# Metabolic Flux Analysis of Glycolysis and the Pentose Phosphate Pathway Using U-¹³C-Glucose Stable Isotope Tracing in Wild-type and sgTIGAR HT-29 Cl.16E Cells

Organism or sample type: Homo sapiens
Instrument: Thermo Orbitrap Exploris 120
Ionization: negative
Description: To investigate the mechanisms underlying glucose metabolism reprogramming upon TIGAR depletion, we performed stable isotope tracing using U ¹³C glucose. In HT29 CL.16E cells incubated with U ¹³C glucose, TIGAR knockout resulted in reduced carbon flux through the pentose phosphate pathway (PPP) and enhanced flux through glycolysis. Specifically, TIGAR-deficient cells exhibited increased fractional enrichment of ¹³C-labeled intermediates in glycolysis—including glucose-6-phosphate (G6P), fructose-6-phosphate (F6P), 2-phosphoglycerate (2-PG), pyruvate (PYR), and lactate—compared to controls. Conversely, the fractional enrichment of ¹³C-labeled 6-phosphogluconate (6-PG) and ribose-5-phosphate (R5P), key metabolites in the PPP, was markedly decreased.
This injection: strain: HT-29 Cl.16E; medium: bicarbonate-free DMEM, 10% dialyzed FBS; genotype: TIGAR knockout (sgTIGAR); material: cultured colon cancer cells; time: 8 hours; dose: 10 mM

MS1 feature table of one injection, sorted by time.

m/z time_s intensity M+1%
427.0186 288 2.6e5 -
290.0882 288 2.0e5 -
387.0261 288 8.5e5 14
177.0405 288 6.8e5 10
367.1053 288 6.0e5 12
469.0292 288 5.3e5 16
85.0295 288 4.9e5 -
551.0324 288 3.9e5 -
155.0656 288 3.7e5 -
97.0295 288 2.1e5 -
284.0988 288 1.9e5 -
105.0387 288 1.2e6 -
359.1195 288 9.3e5 14
195.0510 288 8.2e5 -
125.0244 288 4.9e5 -
410.9873 288 4.7e5 10
656.9967 288 4.0e5 17
633.0354 288 3.1e5 -
492.9905 288 3.0e5 17
738.9999 288 2.8e5 25
328.9843 288 2.4e5 -
263.0125 288 2.0e5 -
168.9894 289 4.6e5 -
574.9936 289 3.9e5 21
101.0244 289 3.8e5 -
203.0867 289 3.3e5 -
71.0138 289 2.2e5 -
288.0855 289 1.8e5 -
345.0155 289 3.3e5 -
821.0031 289 1.9e5 23
509.0218 289 2.5e5 14
116.9725 289 2.9e5 -
278.9814 290 4.0e5 -
92.0345 290 2.3e5 -
672.9707 290 2.0e5 -
88.0404 290 1.9e5 -
116.9286 291 1.5e6 -
102.0561 291 2.9e5 -
194.9058 291 1.1e6 -
223.0200 292 6.4e5 9
